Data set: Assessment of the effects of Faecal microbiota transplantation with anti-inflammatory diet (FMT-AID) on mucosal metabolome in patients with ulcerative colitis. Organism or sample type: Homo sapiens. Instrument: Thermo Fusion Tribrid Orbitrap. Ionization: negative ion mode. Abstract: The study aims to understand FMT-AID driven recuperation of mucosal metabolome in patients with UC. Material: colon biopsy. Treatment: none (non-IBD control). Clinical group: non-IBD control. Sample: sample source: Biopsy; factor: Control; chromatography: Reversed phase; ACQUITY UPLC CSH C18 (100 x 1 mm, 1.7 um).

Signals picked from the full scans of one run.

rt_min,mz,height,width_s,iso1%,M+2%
4.83,235.109,1.4e4,7,-,-
4.85,225.088,1.1e5,9,-,-
4.85,290.854,1.9e4,62,-,-
4.88,221.093,1.0e5,10,-,-
4.88,176.875,4.7e4,38,-,-
4.88,187.061,1.8e4,16,-,-
4.88,224.895,1.5e4,35,-,-
4.91,595.142,1.2e5,12,20,-
4.91,267.073,9.6e4,7,-,-
4.91,259.130,5.5e4,12,-,-
4.91,403.145,4.6e4,10,-,-
4.91,185.043,3.3e4,7,-,-
4.91,444.246,3.1e4,7,-,-
4.91,334.141,2.8e4,9,-,-
4.91,91.005,1.9e4,28,-,-
4.94,117.055,9.1e4,9,-,-
4.94,300.182,4.7e4,9,-,-
4.94,245.114,3.3e4,10,-,-
4.94,360.071,2.2e4,36,-,-
4.94,374.139,1.5e4,9,-,-
4.94,233.947,1.5e4,186,-,-
4.94,382.077,1.5e4,52,-,-
4.97,345.178,3.1e4,16,-,-
4.97,178.872,1.5e4,33,-,-
4.97,219.077,1.4e4,10,-,-
5.00,384.033,6.9e4,69,-,-
5.00,244.130,2.4e4,12,-,-
5.00,530.274,2.1e4,7,-,-
5.03,277.119,3.7e4,9,-,-
5.03,156.066,2.5e4,222,-,-
5.06,286.091,2.6e5,5,-,-
5.06,222.950,1.8e4,47,-,-
5.09,211.001,5.4e4,7,-,-
5.09,207.087,4.9e4,7,-,-
5.09,387.225,3.0e4,9,-,-
5.09,257.007,1.8e4,9,-,-
5.09,560.080,1.3e4,78,-,-
5.09,375.844,1.3e4,104,-,-
5.11,215.868,6.2e4,147,-,-
5.11,295.127,1.4e4,16,-,-
5.14,352.104,1.2e5,21,16,-
5.14,611.136,4.8e4,28,-,-
5.14,420.145,1.7e4,12,-,-
5.17,197.902,4.5e4,149,-,-
5.17,207.836,3.9e4,55,-,-
5.17,310.116,2.0e4,12,-,-
5.17,391.901,1.4e4,153,-,-
5.20,344.040,3.0e5,59,11,-
5.20,330.077,1.2e5,26,-,-
5.20,727.400,5.4e4,9,37,-
5.23,251.104,8.5e4,12,-,-
5.23,483.219,5.5e4,9,-,-
5.23,366.022,2.1e4,59,-,-
5.23,321.049,1.8e4,52,-,-
5.23,498.268,1.8e4,7,-,-
5.23,288.156,1.4e4,14,-,-
5.23,513.196,1.4e4,9,-,-
5.26,332.125,3.8e4,10,-,-
5.26,451.208,2.8e4,9,-,-
5.26,278.114,2.1e4,24,-,-
5.26,421.883,1.5e4,45,-,-
5.29,257.819,7.6e4,57,-,-
5.29,449.588,4.0e4,29,-,-
5.29,640.103,3.0e4,33,-,-
5.29,647.825,2.6e4,7,-,-
5.29,259.816,2.6e4,113,-,-
5.29,277.877,2.3e4,179,-,-
5.29,506.200,2.3e4,7,-,-
5.29,449.179,1.9e4,7,-,-
5.32,225.897,1.2e5,196,-,-
5.32,205.839,4.0e4,54,-,-
5.32,257.914,2.5e4,184,-,-
5.32,335.136,2.1e4,10,-,-
5.32,318.113,2.0e4,7,-,-
5.32,222.950,1.9e4,7,-,-
5.32,352.059,1.8e4,23,-,-
5.32,373.173,1.7e4,7,-,-
5.32,199.899,1.6e4,137,-,-
5.32,331.080,1.5e4,23,-,-
5.32,309.880,1.3e4,135,-,-
5.35,221.093,7.8e4,12,-,-
5.35,255.822,7.4e4,55,-,-
5.35,337.044,6.5e4,68,-,-
5.35,143.932,4.0e4,104,-,-
5.35,352.854,3.4e4,142,-,-
5.35,197.058,2.9e4,69,-,-
5.35,136.863,2.4e4,47,-,-
5.35,596.126,2.1e4,31,-,-
5.35,122.894,1.6e4,147,-,-
5.35,254.926,1.4e4,73,-,-
5.38,364.153,9.5e4,5,-,-
5.38,146.923,4.0e4,64,-,-
5.38,566.052,2.9e4,206,-,-
5.38,919.306,2.5e4,26,40,-
5.38,125.873,1.8e4,50,-,-
5.40,426.023,6.0e4,156,-,-
5.40,261.851,3.8e4,166,-,-
5.40,91.005,2.3e4,38,-,-
5.43,185.043,1.8e5,7,-,-
5.43,199.978,1.3e5,7,-,-
5.43,202.033,7.2e4,7,-,-
5.43,176.038,5.2e4,12,-,-
5.43,261.978,3.1e4,7,-,-
5.43,175.014,3.0e4,7,-,-
5.43,316.151,2.9e4,10,-,-
5.43,229.156,2.4e4,12,-,-
5.46,349.013,7.8e4,9,-,-
5.46,351.013,4.2e4,7,-,-
5.46,461.998,4.0e4,7,-,-
5.46,323.041,3.3e4,7,-,-
5.46,443.993,3.1e4,7,-,-
5.46,401.028,2.5e4,7,-,-
5.46,263.038,2.1e4,7,-,-
5.46,356.048,1.8e4,7,-,-
5.46,419.001,1.5e4,7,-,-
5.49,339.057,2.0e5,10,12,-
5.49,348.005,8.2e4,9,-,-
5.49,394.011,7.6e4,10,-,-
5.49,333.041,7.3e4,10,-,-
5.49,171.947,7.3e4,82,-,-
5.49,261.041,7.1e4,9,-,-
5.49,429.155,4.9e4,7,-,-
5.49,287.044,4.4e4,7,-,-
5.49,329.029,4.3e4,9,-,-
5.49,407.045,3.8e4,9,-,-
5.49,417.001,2.8e4,7,-,-
5.49,317.063,2.5e4,7,-,-
5.49,353.009,1.6e4,7,-,-
5.52,382.101,3.0e5,14,15,-
5.52,583.360,5.0e4,7,-,-
5.52,450.088,3.3e4,16,-,-
5.52,265.119,2.3e4,10,-,-
5.52,299.052,1.9e4,21,-,-
5.52,511.981,1.4e4,7,-,-
5.52,272.162,1.4e4,9,-,-
5.55,633.087,2.0e4,90,-,-
5.55,197.963,1.4e4,78,-,-
5.58,326.047,1.6e5,9,-,-
5.58,227.894,4.0e4,194,-,-
5.58,547.316,2.4e4,7,-,-
5.58,513.268,1.9e4,9,-,-
5.58,164.071,1.8e4,9,-,-
5.58,222.950,1.7e4,16,-,-
5.58,513.341,1.6e4,7,-,-
5.58,111.009,1.4e4,219,-,-
5.61,142.066,2.3e5,7,11,-
5.61,245.129,2.3e5,7,-,-
5.61,227.140,1.5e5,17,11,-
5.61,291.135,1.1e5,7,-,-
5.61,325.862,3.2e4,177,-,-
5.61,295.128,2.6e4,17,-,-
5.61,346.162,2.3e4,12,-,-
5.61,381.214,2.1e4,12,-,-
5.61,416.215,1.8e4,9,-,-
5.64,306.077,1.3e5,10,-,-
5.64,481.140,1.0e5,9,18,-
5.64,400.198,7.0e4,9,-,-
5.64,732.289,4.7e4,7,-,-
5.64,328.059,2.2e4,9,-,-
5.64,293.114,1.5e4,9,-,-
5.66,230.965,1.4e5,7,-,-
5.66,257.984,1.4e5,7,-,-
5.66,511.151,5.3e4,9,-,-
5.66,497.189,4.3e4,9,-,-
5.66,330.167,1.7e4,19,-,-
5.69,192.066,1.5e5,7,-,-
5.69,236.093,7.0e4,7,-,-
5.69,302.136,5.8e4,9,-,-
5.69,349.119,3.8e4,7,-,-
5.69,227.104,3.4e4,10,-,-
5.69,144.103,1.8e4,12,-,-
5.69,188.093,1.6e4,10,-,-
5.69,236.056,1.5e4,57,-,-
5.69,366.131,1.4e4,7,-,-
5.72,176.035,4.8e4,12,-,-
5.72,127.040,3.5e4,9,-,-
5.72,342.088,2.1e4,7,-,-
5.72,222.949,1.8e4,23,-,-
5.72,259.076,1.6e4,10,-,-
5.72,261.124,1.5e4,9,-,-
5.75,526.162,9.2e4,5,-,-
5.75,249.038,6.3e4,7,-,-
5.75,673.080,5.4e4,95,-,-
5.75,126.905,5.0e4,26,-,-
5.75,251.114,4.9e4,7,-,-
5.75,457.586,3.0e4,54,-,-
5.75,229.156,2.8e4,14,-,-
5.75,163.040,1.6e4,7,-,-
5.78,208.061,4.3e4,21,-,-
5.78,376.067,2.6e4,94,-,-
5.81,309.113,9.9e4,71,-,-
5.81,322.141,8.0e4,10,15,-
5.81,325.108,3.5e4,49,-,-
5.81,360.178,1.6e4,12,-,-
5.84,192.030,5.5e4,10,-,-
5.84,217.866,4.4e4,92,-,-
5.84,191.057,4.3e4,7,-,-
5.84,146.923,4.0e4,23,-,-
5.84,219.051,3.8e4,24,-,-
5.84,174.019,3.5e4,10,-,-
5.84,284.162,3.2e4,14,-,-
5.84,275.032,1.9e4,9,-,-
5.84,118.932,1.7e4,7,-,-
5.84,349.152,1.5e4,7,-,-
5.87,508.118,9.8e4,36,19,-
5.87,258.042,6.4e4,10,-,-
5.87,190.055,3.3e4,21,-,-
5.87,192.050,2.6e4,9,-,-
5.87,91.005,2.2e4,47,-,-
5.87,115.923,1.4e4,28,-,-
5.90,259.130,4.6e4,5,-,-
5.90,584.378,1.5e4,7,-,-
5.90,173.468,1.4e4,118,-,-
5.90,190.059,1.3e4,7,-,-
5.92,180.899,1.6e5,7,-,-
5.92,162.839,1.4e5,7,-,-
5.92,160.842,1.4e5,7,-,-
5.92,124.007,1.1e5,7,-,-
5.92,170.871,9.3e4,7,-,-
5.92,136.863,7.0e4,23,-,-
5.92,136.910,6.7e4,7,-,-
5.92,190.046,6.7e4,10,-,-
5.92,190.047,6.1e4,10,-,-
5.92,172.868,5.5e4,7,-,-
5.92,190.056,5.4e4,14,-,-
5.92,182.896,5.2e4,7,-,-
5.92,146.024,5.1e4,14,-,-
5.92,126.881,4.9e4,7,-,-
5.92,243.062,4.8e4,10,-,-
5.92,164.836,4.1e4,10,-,-
5.92,190.045,2.8e4,19,-,-
5.92,197.890,2.0e4,23,-,-
5.92,224.056,1.9e4,14,-,-
5.92,287.949,1.6e4,7,-,-
5.92,144.943,1.5e4,95,-,-
5.92,191.931,1.4e4,10,-,-
5.92,222.077,1.4e4,10,-,-
5.92,146.983,1.4e4,14,-,-
5.95,582.191,1.5e5,9,-,-
5.95,226.028,1.4e5,9,-,-
5.95,258.038,1.3e5,9,-,-
5.95,206.046,1.0e5,10,-,-
5.95,147.032,9.1e4,10,-,-
5.95,304.044,5.4e4,16,-,-
5.95,228.025,3.8e4,10,-,-
5.95,191.048,1.8e4,19,-,-
5.95,335.981,1.7e4,10,-,-
5.95,234.058,1.7e4,9,-,-
5.95,172.040,1.6e4,10,-,-
5.95,188.035,1.5e4,19,-,-
5.95,248.010,1.3e4,7,-,-
5.98,322.003,5.7e4,17,-,-
5.98,326.026,3.7e4,7,-,-
5.98,342.167,3.6e4,10,-,-
5.98,159.032,2.9e4,9,-,-
5.98,220.061,1.7e4,24,-,-
5.98,426.561,1.6e4,35,-,-
6.01,706.286,8.1e4,10,36,-
6.01,146.923,4.4e4,10,-,-
6.01,530.100,1.8e4,33,-,-
6.04,239.903,2.9e5,187,-,-
6.04,229.874,8.3e4,196,-,-
6.04,350.136,6.0e4,7,-,-
6.04,656.363,3.2e4,12,-,-
6.04,186.929,2.2e4,166,-,-
6.04,324.193,2.0e4,12,-,-
6.04,115.922,1.9e4,16,-,-
6.07,257.819,7.6e4,57,-,-
6.07,135.902,3.6e4,207,-,-
6.07,153.868,3.4e4,90,-,-
6.07,558.065,3.3e4,151,-,-
6.07,177.903,2.9e4,24,-,-
6.07,279.099,1.7e4,7,-,-
6.07,309.856,1.7e4,149,-,-
6.10,484.203,3.2e4,9,-,-
6.13,259.130,2.8e5,7,-,-
6.13,588.110,7.9e4,64,24,-
6.13,410.157,7.5e4,7,-,-
6.13,281.112,4.1e4,7,-,-
6.13,189.077,2.6e4,16,-,-
6.13,261.128,2.4e4,14,-,-
6.13,356.183,2.4e4,10,-,-
6.13,313.974,1.8e4,16,-,-
6.16,138.056,1.6e5,7,-,-
6.16,93.034,1.3e5,7,-,-
6.16,215.082,1.0e5,7,-,-
6.16,265.952,8.8e4,7,-,-
6.16,438.075,6.5e4,69,30,-
6.16,146.923,4.4e4,7,-,-
6.16,182.046,3.5e4,7,-,-
6.18,336.120,1.9e4,7,-,-
6.18,461.594,1.8e4,81,-,-
6.18,100.926,1.5e4,92,-,-
6.18,115.923,1.3e4,14,-,-
6.21,549.088,6.0e4,82,23,-
6.21,131.916,2.2e4,238,-,-
6.21,489.572,1.7e4,147,-,-
6.21,293.151,1.5e4,10,-,-
6.24,275.880,6.4e4,180,-,-
6.24,265.851,6.2e4,88,-,-
6.24,219.845,6.0e4,52,-,-
6.24,267.848,4.4e4,59,-,-
6.24,221.842,4.0e4,54,-,-
6.24,573.232,3.6e4,7,-,-
6.24,231.871,2.8e4,196,-,-
6.24,375.878,2.6e4,172,-,-
6.24,237.908,1.7e4,186,-,-
6.27,240.903,1.7e4,173,-,-
6.27,561.268,1.6e4,10,-,-
6.30,315.097,1.5e5,7,-,-
6.30,166.924,2.9e4,236,-,-
6.30,607.079,2.8e4,186,32,-
6.30,222.950,2.6e4,108,-,-
6.30,495.120,2.5e4,12,-,-
6.33,285.909,1.7e5,175,-,-
6.33,295.140,5.7e4,9,-,-
6.33,138.980,1.6e4,196,-,-
6.36,164.927,1.0e5,238,-,-
6.36,303.914,7.1e4,161,22,-
6.36,146.923,4.3e4,10,-,-
6.36,143.071,3.2e4,17,-,-
6.36,246.887,2.7e4,140,-,-
6.36,241.012,1.7e4,249,-,-
6.36,629.075,1.6e4,134,-,-
6.39,378.169,8.4e4,5,-,-
6.39,201.906,3.1e4,128,-,-
6.39,763.358,2.3e4,9,101,-
6.39,238.937,1.5e4,139,-,-
6.39,365.884,1.4e4,92,-,-
6.42,220.065,7.5e4,19,-,-
6.42,93.008,2.8e4,123,-,-
6.42,232.932,2.2e4,273,-,-
6.42,381.215,2.2e4,12,-,-
6.42,275.919,2.0e4,163,-,-
6.45,565.048,1.7e5,206,-,-
6.45,414.214,3.2e4,10,-,-
6.45,232.915,2.3e4,170,-,-
6.45,201.077,2.1e4,10,-,-
6.45,114.990,1.6e4,125,-,-
6.45,271.930,1.4e4,123,-,-
6.47,231.932,1.8e5,308,-,-
6.47,411.127,5.8e4,9,-,-
6.47,91.005,4.6e4,14,-,-
6.47,146.923,4.3e4,7,-,-
6.47,136.863,3.0e4,9,-,-
6.47,172.098,2.9e4,9,-,-
6.47,289.934,2.1e4,97,-,-
6.47,409.246,2.0e4,10,-,-
6.47,443.866,1.6e4,146,-,-
6.50,180.973,1.3e5,262,-,-
6.50,293.115,1.0e5,7,-,-
6.50,263.009,5.4e4,219,-,-
6.50,353.896,4.2e4,160,-,-
6.50,203.093,2.8e4,10,-,-
6.50,628.057,1.9e4,173,-,-
6.50,161.913,1.8e4,146,-,-
6.50,300.903,1.6e4,146,-,-
6.50,652.083,1.6e4,128,-,-
6.50,324.193,1.6e4,16,-,-
6.50,209.834,1.3e4,45,-,-
6.53,140.986,7.8e4,216,-,-
6.53,310.931,7.0e4,137,-,-
6.53,628.071,6.5e4,140,-,-
6.53,260.917,4.3e4,254,-,-
6.53,320.052,1.5e4,109,-,-
6.53,421.884,1.5e4,97,-,-
6.56,392.120,1.7e5,36,17,-
6.56,316.949,8.5e4,223,-,-
6.56,371.901,5.7e4,168,-,-
6.56,219.952,3.7e4,179,-,-
6.56,325.537,3.5e4,128,-,-
6.56,193.952,2.6e4,163,-,-
6.56,178.051,2.3e4,21,-,-
6.56,318.146,1.9e4,9,-,-
6.56,220.062,1.8e4,19,-,-
6.56,333.938,1.6e4,68,-,-
6.56,191.931,1.3e4,10,-,-
6.59,606.075,1.4e5,189,-,-
6.59,298.070,1.3e5,116,10,-
6.59,163.897,9.2e4,90,-,-
6.59,252.088,7.1e4,14,-,-
6.59,119.907,6.9e4,90,-,-
6.59,146.923,4.2e4,9,-,-
6.59,262.912,1.9e4,212,-,-
6.59,286.178,1.7e4,17,-,-
6.59,85.946,1.4e4,168,-,-
6.62,307.891,4.4e4,175,-,-
6.62,136.863,3.8e4,10,-,-
6.62,299.919,3.4e4,194,-,-
6.62,378.919,3.2e4,87,-,-
6.62,165.894,2.8e4,90,-,-
6.62,872.487,2.1e4,7,-,-
6.62,243.172,2.0e4,10,-,-
6.62,587.031,2.0e4,172,-,-
6.62,142.929,1.9e4,200,-,-
6.62,460.108,1.5e4,43,-,-
6.62,329.839,1.4e4,156,-,-
6.65,119.947,7.2e4,219,-,-
6.65,177.957,6.1e4,181,-,-
6.65,315.834,2.3e4,33,-,-
